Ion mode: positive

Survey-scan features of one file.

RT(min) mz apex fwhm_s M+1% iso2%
4.09 727.158 8.6e1 5 - -
4.10 611.124 1.9e2 3 24 -
4.11 450.089 6.7e2 4 29 -
4.12 449.075 2.4e3 2 - -
4.12 448.074 1.2e2 2 - -
4.14 773.137 1.0e2 2 - -
4.15 587.105 9.3e1 6 - -
4.16 565.102 5.7e3 2 - -
4.16 566.122 2.5e3 4 31 6
4.16 547.112 2.7e2 3 - -
4.16 1129.216 9.9e1 2 - -
4.19 181.050 9.0e1 3 - -
4.26 236.170 6.6e2 2 - -
4.26 237.186 9.4e1 4 - -
4.29 596.132 4.1e3 3 35 8
4.29 433.089 4.4e2 4 25 6
4.29 648.032 2.1e2 3 - -
4.29 649.034 1.7e2 4 - -
4.29 1242.137 1.6e2 3 - -
4.29 617.107 1.1e2 4 - -
4.30 636.195 9.2e1 3 - -
4.30 552.280 8.8e1 2 - -
4.35 480.195 7.7e2 3 30 -
4.38 179.070 1.1e2 2 - -
4.39 758.146 3.7e3 3 34 9
4.39 756.137 1.1e2 3 - -
4.39 811.053 1.1e2 3 39 -
4.39 779.124 8.8e1 3 - -
4.42 787.148 6.7e3 3 35 13
4.42 626.140 4.0e3 3 34 9
4.42 482.210 6.6e2 3 26 9
4.42 463.098 2.0e2 3 - -
4.42 1411.242 8.7e1 3 - -
4.43 678.041 1.4e2 3 - -
4.43 679.051 1.2e2 3 44 -
4.45 535.110 6.5e2 3 - -
4.45 536.120 2.0e2 3 - -
4.47 480.196 7.5e2 3 29 -
4.50 482.209 5.0e2 3 26 10
4.52 801.169 9.9e1 3 - -
4.52 683.095 1.1e3 3 34 12
4.53 653.093 1.2e2 3 - -
4.53 332.205 8.8e1 4 - -
4.54 596.134 1.0e2 6 - -
4.55 279.163 1.5e2 3 - -
4.56 433.089 5.3e2 4 - -
4.58 787.157 1.3e2 5 - -
4.62 347.155 1.4e2 4 - -
4.63 339.059 3.4e2 4 - -
4.65 503.160 8.4e2 3 32 -
4.65 341.125 2.4e2 3 - -
4.65 669.116 9.1e1 3 - -
4.66 757.143 6.2e2 3 42 13
4.66 311.118 2.7e2 3 - -
4.66 593.110 1.7e2 4 - -
4.66 543.149 8.5e1 3 - -
4.68 787.152 2.2e2 3 - -
4.68 147.044 3.3e2 3 12 -
4.68 165.055 9.2e1 3 - -
4.71 463.099 5.3e2 3 - -
4.73 449.086 2.8e2 4 - -
4.75 339.060 1.7e2 4 - -
4.78 321.047 1.4e2 3 - -
4.81 158.964 9.8e1 48 - -
4.84 147.045 1.4e2 3 - -
4.85 802.169 4.0e3 3 34 10
4.85 177.053 1.1e2 5 - -
4.86 741.147 6.3e3 3 38 12
4.86 332.074 1.6e2 3 - -
4.86 177.056 9.7e1 4 - -
4.87 331.065 8.5e2 3 - -
4.87 493.103 8.3e2 3 28 -
4.87 1541.287 9.0e1 3 - -
4.88 771.136 1.1e4 3 - -
4.88 772.160 5.3e3 4 31 9
4.88 825.076 1.1e2 4 53 -
4.89 824.062 1.0e2 3 - -
4.90 347.061 1.7e2 4 - -
4.90 385.114 9.6e1 3 - -
4.91 655.144 6.4e2 4 36 -
4.91 509.096 1.1e2 3 - -
4.96 567.136 9.4e1 3 - -
5.00 671.148 9.2e1 5 47 -
5.03 569.279 9.8e1 3 70 -
5.04 639.147 2.1e3 3 31 9
5.10 577.118 7.1e2 3 29 -
5.12 625.135 4.9e2 4 30 -
5.12 741.149 8.6e2 3 43 12
5.14 569.153 1.0e2 3 - -
5.15 801.164 2.6e2 4 37 -
5.17 771.156 7.9e2 4 40 13
5.23 353.069 5.0e2 6 - -
5.23 209.150 8.7e1 3 - -
5.24 354.077 8.8e1 7 - -
5.26 859.127 1.1e3 3 41 14
5.30 493.089 4.5e3 3 - -
5.30 494.100 1.9e3 4 - -
5.30 985.183 1.5e3 3 48 17
5.30 495.113 5.9e2 4 - -
5.30 492.100 1.4e2 4 - -
5.30 1038.094 1.2e2 3 88 -
5.30 331.069 1.1e2 4 - -
5.30 588.039 8.8e1 4 - -
5.31 829.121 2.2e2 5 40 -
5.33 463.100 3.6e2 3 - -
5.33 214.176 1.8e2 4 - -
5.34 845.151 1.0e2 3 50 -
5.35 191.143 9.5e1 4 - -
5.47 659.154 1.1e2 3 38 -
5.51 831.171 5.4e2 3 48 -
5.51 744.154 1.4e2 4 - -
5.51 493.104 7.0e2 5 29 -
5.52 331.071 8.4e1 5 - -
5.53 745.149 2.0e2 4 40 -
5.54 689.160 6.7e2 4 34 12
5.56 801.167 9.3e1 3 - -
5.64 659.158 1.9e2 3 39 -
5.65 719.165 1.3e2 3 32 -
5.67 801.165 5.6e2 4 42 18
5.72 689.160 8.4e2 4 38 -
5.74 771.162 1.1e2 5 46 -
5.77 213.145 8.7e1 4 - -
5.78 411.018 3.8e2 4 19 -
5.81 579.100 1.5e2 4 - -
6.05 699.145 1.8e2 4 - -
6.07 659.156 9.5e1 4 - -
6.12 689.160 1.5e2 5 - -
6.13 689.155 1.6e2 8 - -
6.47 158.963 1.3e2 201 - -
7.08 331.064 8.1e2 3 - -
7.08 332.072 1.9e2 5 22 -
7.11 527.121 3.9e2 5 32 8
7.15 195.134 2.9e2 6 - -
7.15 713.327 2.4e2 6 41 41
7.16 710.320 6.8e2 5 71 24
7.16 276.196 2.5e2 5 - -
7.16 681.366 1.6e2 5 41 -
7.16 383.136 1.3e2 6 - -
7.16 679.393 1.2e2 5 42 -
7.17 275.186 8.9e2 4 - -
7.17 293.199 6.4e2 5 25 -
7.17 364.116 2.1e2 4 27 -
7.17 352.206 1.6e2 4 - -
7.17 149.135 1.1e2 6 - -
7.18 351.197 7.1e2 5 - -
7.18 385.137 8.5e1 5 - -
7.30 528.133 8.5e1 5 32 -
7.31 527.123 2.5e2 6 30 11
7.58 715.353 4.0e2 5 - -
7.58 277.207 3.6e2 6 23 -
7.58 685.402 1.3e2 6 - -
7.58 307.079 1.1e2 5 - -
7.58 366.135 9.2e1 6 37 -
7.59 717.361 2.0e2 5 42 46
7.59 683.419 9.9e1 7 - -
7.60 353.213 5.4e2 6 27 -
7.60 717.354 2.0e2 5 43 47
7.60 716.361 1.6e2 5 - -
7.60 354.216 1.4e2 7 - -
7.60 507.338 8.9e1 6 38 -
7.60 213.143 8.6e1 5 - -
7.61 714.349 5.7e2 5 - -
7.61 295.215 5.4e2 6 21 4
7.61 195.135 3.6e2 6 15 -
7.61 149.133 1.3e2 6 - -
7.62 385.152 1.2e2 6 23 -
7.62 266.052 9.9e1 7 - -
7.69 484.215 9.0e1 4 - -
7.70 197.150 2.3e2 6 - -
7.70 238.060 1.4e2 7 - -
7.70 180.145 1.1e2 7 - -
7.70 161.130 4.7e2 5 - -
7.70 269.077 1.6e2 7 - -
7.70 279.084 1.3e2 7 - -
7.70 485.216 1.3e2 5 32 -
7.70 271.078 1.2e2 6 - -
7.71 179.138 5.7e2 5 - -
7.71 482.204 5.6e2 5 52 -
7.71 453.253 1.4e2 5 33 -
8.25 158.962 1.3e2 20 - -
8.80 158.963 1.3e2 40 - -
8.92 158.964 1.1e2 16 - -
9.09 387.159 9.7e2 8 30 6
9.09 105.075 1.4e2 7 - -
9.10 404.188 1.4e2 7 - -
9.11 474.219 8.9e1 7 31 -
9.12 432.216 2.4e2 9 - -
9.12 409.139 2.3e2 8 - -
9.12 409.143 2.1e2 8 30 -
9.13 418.200 1.8e2 8 - -
9.22 158.963 1.1e2 45 - -
9.23 158.961 1.1e2 8 - -
10.05 415.194 9.4e1 8 - -
10.11 318.289 9.9e1 7 - -
10.16 337.223 1.7e2 11 - -
10.18 158.962 8.6e1 6 - -
10.29 705.276 1.1e2 8 - -
10.30 497.281 3.2e2 7 30 -
10.30 261.214 1.6e2 4 23 -
10.30 335.246 1.4e2 7 - -
10.31 699.308 6.8e2 7 35 -
10.31 694.353 4.0e2 7 33 13
10.31 659.317 2.9e2 7 - -
10.31 730.233 2.4e2 7 59 23
10.31 677.320 9.7e1 4 - -
10.31 366.131 8.7e1 4 - -
10.32 353.251 6.9e2 8 26 -
10.32 695.353 1.6e2 6 32 -
10.32 660.329 1.1e2 7 - -
10.32 705.783 9.0e1 6 - -
10.33 677.329 1.0e2 6 32 -
10.33 367.130 1.3e2 8 33 -
10.33 701.300 1.2e2 6 - -
10.35 261.216 1.2e2 4 - -
10.35 660.321 1.0e2 8 - -
10.36 390.301 1.6e2 10 - -
10.36 404.316 1.3e2 13 - -
10.41 381.245 2.5e2 13 - -
10.43 476.250 4.0e2 7 25 -
10.47 518.289 1.5e3 7 35 -
10.47 520.255 3.0e2 8 - -
10.48 521.243 8.7e1 5 - -
10.57 677.328 1.0e2 6 - -
10.58 699.305 1.5e3 7 36 16
10.58 353.248 1.2e3 7 - -
10.58 694.351 7.8e2 6 38 12
10.58 730.233 3.8e2 7 56 23
10.58 354.256 3.6e2 8 - -
10.58 261.215 2.7e2 7 - -
10.58 705.283 2.5e2 7 61 -
10.58 335.244 2.3e2 7 - -
10.58 1375.599 1.4e2 6 73 -
10.58 659.316 1.3e2 6 - -
10.58 704.282 1.3e2 3 80 -
10.59 497.286 1.6e2 7 - -
10.59 708.363 1.2e2 6 35 -
10.60 367.130 1.4e2 7 41 -
10.60 702.299 9.4e1 4 - -
10.66 476.247 1.0e3 6 29 6
10.71 518.287 2.3e3 6 35 -
10.71 540.271 8.9e1 4 39 -
10.73 492.245 1.1e2 7 - -
10.96 277.205 6.5e2 7 24 3
10.97 577.239 1.2e2 4 36 -
11.10 1009.434 9.4e1 6 55 -
11.12 505.225 2.1e2 7 - -
11.13 527.205 1.7e2 6 31 16
11.14 333.227 7.4e2 7 30 -
11.14 487.218 1.6e2 6 39 -
11.20 478.262 1.5e3 6 30 6
11.21 337.262 1.5e2 7 25 -
11.22 337.257 1.4e2 5 27 -
11.26 520.300 3.6e3 6 38 -
11.26 542.287 1.7e2 5 - -
11.26 452.214 9.8e1 5 - -
11.27 452.218 9.8e1 5 - -
11.28 635.163 1.1e2 7 - -
11.28 633.162 9.9e1 6 - -
11.29 561.239 8.7e1 7 - -
11.30 579.246 3.9e2 6 31 -
11.34 353.253 5.6e2 6 - -
11.34 537.269 4.5e2 6 39 -
11.34 532.317 1.2e2 5 - -
11.34 546.327 1.0e2 4 - -
11.34 560.346 8.7e1 2 41 -
11.35 522.253 5.6e2 6 32 -
11.35 497.282 2.2e2 5 - -
11.35 261.215 1.4e2 6 17 -
11.37 701.321 8.9e1 7 - -
11.38 482.297 1.1e2 6 - -
11.45 487.217 7.4e2 7 29 -
11.45 1009.425 1.3e2 6 - -
11.46 982.463 4.8e2 4 51 -
11.46 333.228 4.3e2 5 23 -
11.46 469.207 3.7e2 7 34 -
11.46 505.226 1.4e2 7 - -
11.47 478.255 3.1e3 5 35 -
11.47 984.477 2.6e2 5 49 16
11.47 460.259 1.5e2 5 34 -
11.47 259.200 9.4e1 7 - -
11.48 955.502 1.5e2 4 58 -
11.48 507.244 1.3e2 7 - -
11.48 489.227 1.2e2 7 - -
11.48 1011.432 1.1e2 3 - -
11.48 529.218 9.3e1 4 - -
11.48 335.244 4.7e2 7 27 -
11.51 1039.589 3.1e2 4 65 23
11.51 997.548 2.0e2 4 52 -
11.52 520.289 4.9e3 3 - -
11.52 521.304 2.4e3 6 24 6
11.53 542.286 2.8e2 6 32 -
11.53 412.186 9.2e1 5 - -
11.54 452.217 1.6e2 6 25 -
11.56 1056.547 1.5e2 3 64 -
11.57 579.245 2.7e2 7 34 -
11.59 353.247 1.3e3 5 - -
11.59 537.267 1.0e3 6 34 12
11.59 1051.534 6.4e2 4 58 24
11.59 532.314 3.9e2 5 31 -
11.59 543.246 1.9e2 5 59 -
11.59 515.292 1.1e2 5 - -
11.59 569.201 8.7e1 5 43 64
11.60 354.256 4.0e2 5 - -
11.60 261.214 2.9e2 6 21 -
11.60 546.326 2.3e2 3 41 -
11.60 560.344 2.1e2 5 37 -
11.60 800.374 9.0e1 3 74 -
11.61 568.200 1.1e2 5 - -
11.68 337.259 2.3e2 7 25 -
11.68 597.261 1.4e2 5 - -
11.76 279.222 2.1e2 4 24 -
11.77 522.250 4.7e2 6 30 -
11.77 279.225 2.2e2 9 23 -
11.80 454.270 1.6e2 4 - -
11.86 496.311 4.8e2 5 26 -
11.87 489.232 2.5e2 6 - -
11.87 507.245 9.7e1 4 - -
11.88 471.222 9.9e1 7 46 -
11.90 335.244 2.9e2 8 26 -
11.91 433.215 1.0e2 9 29 -
12.11 436.260 1.0e2 4 - -
12.12 454.264 1.3e3 5 27 6
12.15 579.254 2.2e2 7 - -
12.15 597.268 8.5e1 7 - -
12.16 518.288 1.6e2 4 - -
12.16 277.172 1.1e2 4 - -
12.17 498.317 2.7e2 5 - -
12.18 496.302 3.3e3 6 36 -
12.19 518.294 1.5e2 4 - -
12.25 522.320 9.7e2 6 30 7
12.36 335.246 1.0e2 12 - -
12.48 480.282 2.4e2 5 - -
12.52 524.335 9.8e1 3 - -
12.53 522.321 1.5e3 5 32 -
12.90 531.238 1.1e2 7 28 -
12.90 337.259 4.4e2 8 24 -
12.90 509.258 1.2e2 7 36 -
12.98 545.351 8.9e1 4 - -
13.00 747.371 1.1e2 3 34 -
13.01 335.247 1.2e2 5 24 -
13.01 901.417 1.2e2 4 - -
13.01 895.431 7.4e2 4 47 19
13.01 531.371 6.8e2 4 35 10
13.01 711.417 4.6e2 4 47 -
13.01 873.453 4.4e2 4 54 15
13.01 549.381 3.3e2 4 44 10
13.01 465.193 2.7e2 4 52 -
13.01 890.475 2.6e2 4 56 20
13.01 659.324 2.0e2 3 36 -
13.01 466.190 1.3e2 3 - -
13.01 693.413 1.2e2 5 - -
13.01 891.474 1.1e2 3 46 -
13.01 902.417 1.1e2 4 62 -
13.01 271.076 9.0e1 3 - -
13.11 890.475 2.7e2 4 43 13
13.11 874.459 1.3e2 5 - -
13.12 531.370 5.8e2 4 37 -
13.12 895.432 5.3e2 4 48 22
13.12 549.380 3.2e2 4 33 -
13.12 712.424 1.3e2 4 35 -
13.12 545.347 1.1e2 5 47 -
13.12 747.379 9.9e1 4 48 33
13.12 901.413 9.5e1 4 - -
13.12 466.191 1.3e2 4 - -
13.13 595.259 9.3e1 5 - -
13.16 353.251 9.9e1 7 27 -
13.21 337.258 3.0e2 7 - -
13.22 417.217 1.3e2 12 - -
13.23 435.229 8.6e1 9 - -
13.37 353.253 1.9e2 4 24 -
13.43 336.314 1.2e2 4 - -
13.46 491.251 1.3e2 10 - -
13.47 473.238 8.8e1 10 28 -
13.47 509.259 8.8e1 8 - -
13.48 491.245 1.2e2 6 - -
13.50 966.454 1.3e2 7 34 -
13.50 505.222 3.3e2 10 31 -
13.50 965.457 2.5e2 7 45 18
13.50 539.160 1.8e2 8 - -
13.51 465.234 4.9e2 9 25 9
13.51 312.250 3.2e2 9 - -
13.52 311.243 1.1e3 10 - -
13.52 447.226 3.6e2 10 29 7
13.52 483.247 1.7e2 10 31 -
13.53 302.970 1.0e2 9 - -
13.54 539.157 2.0e2 8 - -
13.54 270.087 9.3e1 11 - -
13.55 336.310 9.4e1 5 - -
13.68 417.220 1.3e2 20 - -
13.75 336.313 2.0e2 7 - -
13.79 524.340 3.2e2 5 28 -
13.99 599.373 1.5e2 5 - -
13.99 633.378 8.8e1 4 62 -
14.00 617.376 1.2e2 5 46 -
14.00 601.382 9.5e1 4 - -
14.00 616.371 8.9e1 4 - -
14.07 337.260 1.2e2 5 28 -
14.08 263.228 1.2e2 6 20 -
14.12 352.306 3.1e2 5 25 6
14.13 374.288 1.6e2 5 37 -
